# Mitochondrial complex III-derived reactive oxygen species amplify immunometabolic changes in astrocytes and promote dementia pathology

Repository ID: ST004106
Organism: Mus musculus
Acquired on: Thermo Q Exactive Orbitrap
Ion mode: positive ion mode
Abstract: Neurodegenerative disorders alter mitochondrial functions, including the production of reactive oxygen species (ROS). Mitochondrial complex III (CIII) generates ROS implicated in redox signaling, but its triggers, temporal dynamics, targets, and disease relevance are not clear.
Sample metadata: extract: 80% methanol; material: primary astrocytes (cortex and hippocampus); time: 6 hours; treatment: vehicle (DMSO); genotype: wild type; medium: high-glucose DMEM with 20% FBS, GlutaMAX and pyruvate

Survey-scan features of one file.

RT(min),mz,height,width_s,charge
9.01,265.111,3.4e6,32,1
9.01,98.071,6.1e5,10,-
9.01,122.071,5.2e5,15,-
9.03,124.024,9.5e5,30,-
9.07,203.052,5.5e5,13,-
9.09,139.050,7.5e5,12,1
9.21,170.092,3.3e6,17,1
9.23,205.068,1.1e6,7,-
9.23,265.076,5.4e5,12,1
9.27,175.107,2.2e6,12,1
9.27,130.050,1.1e6,4,-
9.29,118.086,1.2e7,44,1
9.29,83.060,4.4e6,6,-
9.29,98.071,7.8e5,20,-
9.31,130.086,9.2e5,6,-
9.33,468.178,6.4e5,11,2
9.35,218.113,2.2e8,11,1
9.35,240.095,5.1e7,13,1
9.35,435.219,2.9e7,8,1
9.35,457.200,1.7e7,8,1
9.35,256.069,7.8e6,12,1
9.35,201.087,6.3e6,11,1
9.35,147.076,5.3e6,11,1
9.35,130.050,3.4e6,8,1
9.35,457.188,2.4e6,11,1
9.35,219.110,2.3e6,12,-
9.35,276.166,1.2e6,11,-
9.35,479.169,1.2e6,12,2
9.35,674.293,1.1e6,8,1
9.35,429.200,9.2e5,12,1
9.35,200.102,9.1e5,11,1
9.35,697.266,6.7e5,8,2
9.35,576.730,6.5e5,8,2
9.35,171.076,5.5e5,11,1
9.37,212.095,2.0e6,14,-
9.37,300.103,1.7e6,17,-
9.37,184.060,1.3e6,11,1
9.37,696.271,8.5e5,8,2
9.37,587.718,5.7e5,11,2
9.37,241.092,5.5e5,13,-
